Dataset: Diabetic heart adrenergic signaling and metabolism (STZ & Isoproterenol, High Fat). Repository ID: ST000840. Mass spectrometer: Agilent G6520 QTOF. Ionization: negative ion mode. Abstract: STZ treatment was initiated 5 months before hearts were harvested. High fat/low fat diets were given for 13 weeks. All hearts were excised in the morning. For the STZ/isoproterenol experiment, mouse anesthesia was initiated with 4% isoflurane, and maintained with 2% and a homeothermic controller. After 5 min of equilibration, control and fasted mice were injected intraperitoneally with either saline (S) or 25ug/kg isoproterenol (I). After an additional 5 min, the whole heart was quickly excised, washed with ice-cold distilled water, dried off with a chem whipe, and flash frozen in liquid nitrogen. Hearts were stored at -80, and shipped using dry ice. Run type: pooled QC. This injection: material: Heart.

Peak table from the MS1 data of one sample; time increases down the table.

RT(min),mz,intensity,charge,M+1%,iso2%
6.25,538.169,1.9e3,1,27,-
6.25,247.032,1.1e3,-,-,-
6.27,343.108,2.3e3,-,-,-
6.27,309.264,1.0e3,-,-,-
6.27,380.071,9.4e2,-,-,-
6.29,870.558,2.1e3,-,-,-
6.29,222.093,1.1e3,-,-,-
6.29,391.269,8.6e2,-,-,-
6.30,721.459,2.4e3,-,-,-
6.30,845.521,2.0e3,-,-,-
6.30,159.093,1.9e3,-,-,-
6.30,271.088,1.4e3,-,-,-
6.30,177.080,1.0e3,-,-,-
6.30,92.922,9.5e2,-,-,-
6.32,806.524,1.3e3,-,-,-
6.32,185.108,8.9e2,-,-,-
6.34,171.123,1.3e3,-,-,-
6.34,684.564,8.2e2,-,-,-
6.35,94.918,8.9e2,-,-,-
6.37,658.550,1.1e3,-,-,-
6.39,869.553,4.5e3,-,-,-
6.39,876.515,9.3e2,-,-,-
6.39,729.461,8.8e2,-,-,-
6.44,695.440,1.3e3,1,50,-
6.44,258.908,8.7e2,-,-,-
6.45,825.513,3.1e3,-,-,-
6.45,727.429,8.6e2,-,-,-
6.47,221.057,1.4e3,-,-,-
6.47,876.539,1.2e3,-,-,-
6.47,736.461,8.5e2,-,-,-
6.49,780.523,2.2e3,1,52,-
6.49,722.462,1.5e3,-,-,-
6.49,657.553,1.1e3,-,-,-
6.49,735.438,9.3e2,-,-,-
6.49,642.525,8.6e2,-,-,-
6.50,173.104,3.1e3,-,-,-
6.50,378.074,2.4e3,-,-,-
6.50,243.035,1.9e3,-,-,-
6.52,892.565,1.4e3,-,-,-
6.52,137.016,1.3e3,-,-,-
6.52,810.497,8.4e2,-,-,-
6.54,874.552,1.5e3,-,-,-
6.54,753.446,9.4e2,1,63,-
6.54,847.574,8.8e2,-,-,-
6.54,887.588,8.4e2,-,-,-
6.57,895.579,1.2e3,-,-,-
6.57,737.494,1.0e3,1,53,-
6.57,309.262,1.0e3,-,-,-
6.57,201.103,8.8e2,-,-,-
6.59,822.521,3.6e3,1,36,-
6.59,812.508,2.0e3,1,56,-
6.60,875.559,1.1e3,-,-,-
6.60,465.137,9.5e2,-,-,-
6.62,827.524,2.2e3,-,-,-
6.62,359.102,1.1e3,-,-,-
6.62,208.057,9.5e2,-,-,-
6.64,871.564,8.8e2,-,-,-
6.64,138.014,8.4e2,-,-,-
6.65,292.059,1.9e3,-,-,-
6.67,789.510,2.2e3,-,-,-
6.67,221.060,1.2e3,-,-,-
6.67,871.573,9.8e2,-,-,-
6.67,309.206,9.6e2,-,-,-
6.67,807.525,9.1e2,-,-,-
6.70,759.488,1.4e3,-,-,-
6.70,877.566,1.2e3,-,-,-
6.70,442.117,8.9e2,-,-,-
6.74,221.058,1.2e3,-,-,-
6.74,907.504,1.1e3,-,-,-
6.75,744.508,1.1e3,-,-,-
6.75,711.915,8.7e2,-,-,-
6.77,881.491,4.2e3,1,59,-
6.77,284.254,1.4e3,-,-,-
6.77,247.033,1.0e3,-,-,-
6.77,198.065,9.3e2,-,-,-
6.80,826.521,4.4e3,-,-,-
6.80,803.548,9.0e2,-,-,-
6.84,769.519,1.3e3,-,-,-
6.85,806.524,1.3e3,-,-,-
6.85,874.556,1.2e3,-,-,-
6.85,479.157,8.6e2,-,-,-
6.87,851.549,3.5e3,-,-,-
6.88,907.514,9.9e2,-,-,-
6.88,600.212,9.5e2,-,-,-
6.90,845.547,4.2e3,-,-,-
6.90,698.461,2.7e3,-,-,-
6.90,846.573,2.6e3,1,42,-
6.90,693.423,8.8e2,-,-,-
6.92,878.560,2.4e3,-,-,-
6.92,645.280,2.3e3,1,47,-
6.95,128.027,2.6e3,-,-,-
6.95,672.446,8.1e2,-,-,-
6.97,762.483,2.8e3,-,-,-
6.97,242.068,2.5e3,-,-,-
6.97,187.091,1.4e3,-,-,-
6.97,730.457,1.2e3,-,-,-
6.97,855.525,1.2e3,-,-,-
6.97,856.516,8.7e2,-,-,-
6.97,190.007,8.6e2,-,-,-
6.98,683.570,9.6e2,-,-,-
7.00,852.544,3.7e3,-,-,-
7.00,887.591,1.3e3,-,-,-
7.00,208.052,1.1e3,-,-,-
7.00,1121.984,9.5e2,-,-,-
7.02,129.084,1.9e3,-,-,-
7.02,671.443,1.6e3,-,-,-
7.02,316.102,1.2e3,-,-,-
7.02,782.536,1.2e3,-,-,-
7.03,697.456,3.8e3,-,-,-
7.05,93.029,1.6e3,-,-,-
7.05,680.593,1.1e3,1,64,-
7.05,726.480,9.3e2,-,-,-
7.07,853.544,2.0e3,-,-,-
7.07,814.519,1.4e3,1,54,-
7.08,756.523,2.7e3,-,-,-
7.08,888.591,1.1e3,-,-,-
7.08,208.060,1.1e3,-,-,-
7.08,331.247,8.2e2,-,-,-
7.10,145.078,2.3e3,-,-,-
7.10,644.269,2.1e3,-,-,-
7.10,170.997,1.5e3,-,-,-
7.10,879.567,1.4e3,-,-,-
7.10,805.515,1.2e3,-,-,-
7.10,870.550,1.2e3,-,-,-
7.10,736.464,8.2e2,-,-,-
7.12,465.145,9.9e2,-,-,-
7.12,289.046,8.4e2,-,-,-
7.13,757.525,1.5e3,-,-,-
7.13,163.032,1.2e3,-,-,-
7.13,937.600,1.2e3,-,-,-
7.13,823.540,9.1e2,-,-,-
7.15,825.539,1.4e3,-,-,-
7.15,880.549,1.2e3,-,-,-
7.15,240.012,8.8e2,-,-,-
7.17,723.472,1.3e3,-,-,-
7.18,699.464,1.0e3,-,-,-
7.18,803.532,9.8e2,-,-,-
7.18,745.482,8.1e2,1,53,-
7.20,641.248,1.4e3,1,43,-
7.20,331.253,9.5e2,-,-,-
7.22,678.226,1.3e3,-,-,-
7.22,849.554,1.1e3,-,-,-
7.23,181.060,3.4e3,-,-,-
7.23,356.203,2.4e3,1,29,-
7.23,238.013,2.0e3,-,-,-
7.23,202.039,1.9e3,-,-,-
7.23,679.224,1.5e3,-,-,-
7.23,277.202,1.2e3,-,-,-
7.23,724.476,9.5e2,-,-,-
7.25,805.501,1.1e3,-,-,-
7.27,677.225,3.0e3,-,-,-
7.27,620.574,1.6e3,1,50,-
7.27,185.107,9.0e2,-,-,-
7.28,356.206,2.9e3,1,24,-
7.28,854.525,1.8e3,-,-,-
7.28,856.514,8.1e2,-,-,-
7.30,253.205,1.1e3,-,-,-
7.30,407.141,1.1e3,-,-,-
7.30,146.020,1.1e3,-,-,-
7.30,392.180,1.0e3,-,-,-
7.32,211.069,2.1e3,-,-,-
7.32,163.032,8.2e2,-,-,-
7.33,828.528,1.9e3,-,-,-
7.33,329.230,1.7e3,-,-,-
7.35,139.976,2.5e3,-,-,-
7.35,309.208,1.1e3,-,-,-
7.37,657.252,1.8e3,-,-,-
7.38,825.547,1.4e3,-,-,-
7.38,727.505,1.0e3,-,-,-
7.40,277.203,1.0e3,-,-,-
7.40,258.909,9.7e2,-,-,-
7.42,482.105,8.5e2,-,-,-
7.43,800.514,1.9e3,-,-,-
7.43,598.285,1.4e3,-,-,-
7.43,239.960,1.0e3,-,-,-
7.45,797.507,2.1e3,1,51,25
7.45,157.078,1.5e3,-,-,-
7.47,176.035,1.5e3,-,-,-
7.48,829.522,9.2e2,-,-,-
7.48,196.065,8.9e2,-,-,-
7.50,769.506,1.2e3,-,-,-
7.50,801.518,9.0e2,-,-,-
7.52,442.118,1.3e3,-,-,-
7.53,744.512,1.5e3,-,-,-
7.53,787.483,9.8e2,-,-,-
7.55,227.190,1.2e3,-,-,-
7.55,880.524,1.1e3,-,-,-
7.55,806.497,1.0e3,-,-,-
7.55,617.250,8.9e2,-,-,-
7.56,130.052,3.0e3,-,-,-
7.56,805.482,1.3e3,-,-,-
7.56,653.225,8.5e2,-,-,-
7.58,331.250,1.2e3,-,-,-
7.58,1159.955,9.1e2,-,-,-
7.60,329.229,1.5e3,-,-,-
7.60,853.546,1.1e3,-,-,-
7.61,173.098,1.7e3,-,-,-
7.61,443.113,1.5e3,-,-,-
7.61,592.342,9.5e2,-,-,-
7.61,479.156,9.1e2,-,-,-
7.61,391.272,8.2e2,-,-,-
7.65,840.527,1.8e3,1,55,-
7.65,860.509,1.5e3,-,-,-
7.65,803.534,1.0e3,-,-,-
7.65,801.524,9.1e2,-,-,-
7.66,483.098,3.2e3,-,-,-
7.66,171.093,2.1e3,-,-,-
7.66,881.512,9.1e2,-,-,-
7.68,599.210,2.3e3,-,-,-
7.68,225.077,1.1e3,-,-,-
7.68,780.521,9.5e2,1,65,-
7.70,885.511,2.9e3,1,28,-
7.70,154.938,1.4e3,-,-,-
7.70,374.157,9.1e2,-,-,-
7.71,571.267,3.3e3,1,39,-
7.71,165.045,2.4e3,-,-,-
7.71,807.479,9.9e2,-,-,-
7.73,596.503,4.4e3,-,-,-
7.73,592.335,8.6e2,2,87,-
7.75,120.032,1.5e3,-,-,-
7.75,134.052,1.2e3,-,-,-
7.75,142.042,8.1e2,-,-,-
7.76,846.564,1.4e3,-,-,-
7.76,848.566,1.3e3,-,-,-
7.76,814.514,9.9e2,-,-,-
7.78,331.250,1.0e3,-,-,-
7.78,164.026,1.0e3,-,-,-
7.78,856.528,9.4e2,-,-,-
7.78,451.235,8.5e2,1,42,-
7.80,172.948,2.0e3,-,-,-
7.80,806.506,1.3e3,-,-,-
7.80,822.541,1.1e3,-,-,-
7.80,831.485,8.6e2,-,-,-
7.81,441.115,3.3e3,-,-,-
7.81,149.052,2.9e3,-,-,-
7.81,597.506,1.7e3,-,-,-
7.81,832.507,8.4e2,-,-,-
7.83,750.509,3.7e3,-,-,-
7.83,135.999,1.2e3,-,-,-
7.83,856.520,8.7e2,-,-,-
7.85,407.209,1.3e3,-,-,-
7.85,247.033,9.9e2,-,-,-
7.86,804.529,2.1e3,-,-,-
7.86,805.483,1.4e3,-,-,-
7.86,851.547,1.1e3,-,-,-
7.86,642.535,8.8e2,-,-,-
7.86,391.276,8.7e2,-,-,-
7.88,575.460,2.7e3,-,-,-
7.88,777.530,1.7e3,1,60,38
7.88,172.089,1.6e3,-,-,-
7.88,803.530,1.1e3,-,-,-
7.88,253.203,8.8e2,-,-,-
7.91,116.955,1.2e3,-,-,-
7.91,329.233,1.0e3,-,-,-
7.91,829.518,9.4e2,-,-,-
7.91,764.505,9.3e2,1,51,-
7.91,465.127,8.6e2,-,-,-
7.93,831.481,1.1e3,-,-,-
7.96,363.187,1.2e3,-,-,-
7.96,122.960,1.0e3,-,-,-
7.98,289.044,1.1e3,-,-,-
7.98,538.491,1.0e3,-,-,-
7.98,684.571,9.9e2,-,-,-
8.00,751.515,1.7e3,1,52,-
8.00,723.468,1.0e3,-,-,-
8.00,247.034,8.8e2,-,-,-
8.01,170.071,8.4e2,-,-,-
8.01,780.514,8.3e2,-,-,-
8.01,203.089,8.3e2,-,-,-
8.03,806.527,8.6e2,-,-,-
8.05,147.038,1.5e3,-,-,-
8.05,738.481,1.1e3,-,-,-
8.05,146.018,1.0e3,-,-,-
8.06,343.161,2.7e3,-,-,-
8.06,886.514,8.1e2,-,-,-
8.08,539.119,1.5e3,-,-,-
8.08,635.185,1.4e3,-,-,-
8.10,319.160,1.4e3,-,-,-
8.10,895.533,1.3e3,-,-,-
8.10,165.045,1.2e3,-,-,-
8.10,206.041,1.0e3,-,-,-
8.11,657.554,1.2e3,-,-,-
8.13,183.953,3.8e3,-,-,-
8.13,870.543,1.7e3,-,-,-
8.15,682.566,1.4e3,-,-,-
8.15,592.341,1.1e3,-,-,-
8.15,764.497,8.4e2,-,-,-
8.16,330.948,1.6e3,-,-,-
8.16,778.529,8.1e2,-,-,-
8.18,182.038,2.7e3,-,-,-
8.18,421.209,2.2e3,-,-,-
8.18,580.947,1.5e3,-,-,-
8.18,562.493,1.4e3,-,-,-
8.18,475.939,1.4e3,-,-,-
8.18,658.551,1.2e3,-,-,-
8.19,328.948,2.2e3,-,-,-
8.19,908.555,1.3e3,-,-,-
8.19,835.496,1.0e3,-,-,-
8.19,871.532,9.5e2,-,-,-
8.21,329.224,2.0e3,-,-,-
8.21,211.122,1.2e3,-,-,-
8.21,146.015,9.4e2,-,-,-
8.21,1006.520,8.2e2,-,-,-
8.23,598.476,3.6e3,1,42,46
8.23,711.957,1.5e3,-,-,-
8.23,211.119,1.2e3,-,-,-
8.23,872.514,1.1e3,-,-,-
8.23,865.547,9.8e2,-,-,-
8.23,915.555,9.4e2,1,58,-
8.23,310.981,8.8e2,-,-,-
8.23,560.968,8.1e2,-,-,-
8.24,180.025,2.9e3,-,-,-
8.24,907.552,2.4e3,-,-,-
8.24,882.540,2.2e3,-,-,-
8.24,410.111,1.8e3,-,-,-
8.24,236.080,1.1e3,-,-,-
8.24,836.978,9.8e2,-,-,-
8.24,408.132,9.4e2,-,-,-
8.26,419.979,2.2e3,-,-,-
8.26,965.969,1.7e3,-,-,-
8.26,562.499,1.4e3,-,-,-
8.26,689.986,1.1e3,-,-,-
8.28,558.969,2.5e3,1,21,-
8.28,418.985,1.6e3,-,-,-
8.28,433.956,1.4e3,-,-,-
8.28,538.984,1.1e3,-,-,-
8.28,933.564,1.1e3,1,50,-
8.28,830.970,9.6e2,-,-,-
8.28,292.973,8.7e2,-,-,-
8.29,881.539,3.9e3,-,-,-
8.29,814.996,2.6e3,1,29,39
8.29,275.136,1.5e3,-,-,-
8.29,391.269,1.5e3,1,37,-
8.29,292.970,9.8e2,-,-,-
8.29,390.154,9.2e2,-,-,-
8.31,940.007,1.8e3,-,-,-
8.31,931.552,1.8e3,1,64,-
8.31,937.976,1.1e3,-,-,-
8.31,401.931,1.1e3,-,-,-
8.31,184.087,9.7e2,-,-,-
8.33,237.079,3.8e3,-,-,-
8.33,288.961,1.1e3,-,-,-
8.33,917.559,1.0e3,-,-,-
8.33,310.985,8.4e2,-,-,-
8.34,808.988,1.7e3,-,-,-
8.34,1065.020,1.5e3,-,-,-
8.34,145.981,8.9e2,-,-,-
8.36,934.002,1.1e3,-,-,-
8.36,554.119,9.7e2,-,-,-
8.38,1190.039,9.0e2,-,-,-
8.38,273.992,9.0e2,-,-,-
8.38,875.529,8.6e2,-,-,-
8.39,536.986,3.0e3,-,-,-
8.39,787.009,2.1e3,1,26,48
8.39,898.519,9.7e2,-,-,-
8.39,670.001,8.4e2,-,-,-
8.41,423.078,4.5e3,-,-,-
8.41,919.025,1.3e3,-,-,-
8.43,422.082,1.1e3,-,-,-
8.44,192.052,1.5e3,-,-,-
8.44,202.098,1.3e3,-,-,-
8.44,288.964,8.2e2,-,-,-
8.46,341.072,2.2e3,-,-,-
8.46,424.082,9.7e2,-,-,-
8.48,231.110,1.6e3,-,-,-
8.49,912.020,1.3e3,-,-,-
8.49,408.133,1.0e3,-,-,-
8.51,128.025,2.3e3,-,-,-
8.51,231.113,1.4e3,-,-,-
8.56,210.033,2.1e3,-,-,-
8.56,960.574,1.0e3,-,-,-
8.58,1023.993,3.2e3,-,-,-
8.59,252.009,1.3e3,-,-,-
8.59,525.008,9.7e2,-,-,-
8.59,288.964,8.5e2,-,-,-
8.61,285.092,9.6e2,-,-,-
8.63,1064.082,1.6e3,-,-,-
8.64,879.059,1.5e3,-,-,-
8.66,502.031,4.4e3,-,-,-
8.66,1062.084,3.1e3,-,-,-
8.66,514.264,1.5e3,-,-,-
8.66,130.080,8.9e2,-,-,-
8.68,172.089,1.8e3,-,-,-
8.68,1044.046,1.1e3,-,-,-
8.69,1124.591,4.4e3,1,95,55
8.69,1189.095,2.5e3,2,82,-
8.69,1001.885,1.4e3,1,29,-
8.71,228.149,3.0e3,1,21,-
8.71,503.027,2.8e3,-,-,-
8.71,999.890,1.3e3,-,-,-
8.71,158.074,1.2e3,-,-,-
8.71,1138.077,9.9e2,-,-,-
8.73,1063.082,3.3e3,-,-,-
8.73,128.019,2.6e3,-,-,-
8.73,1002.075,2.3e3,1,70,25
8.73,628.039,1.9e3,-,-,-
8.73,999.581,9.2e2,1,98,-
8.74,1199.086,3.5e3,-,-,-
8.76,1136.078,4.0e3,-,-,-
8.76,1137.573,1.3e3,-,-,-
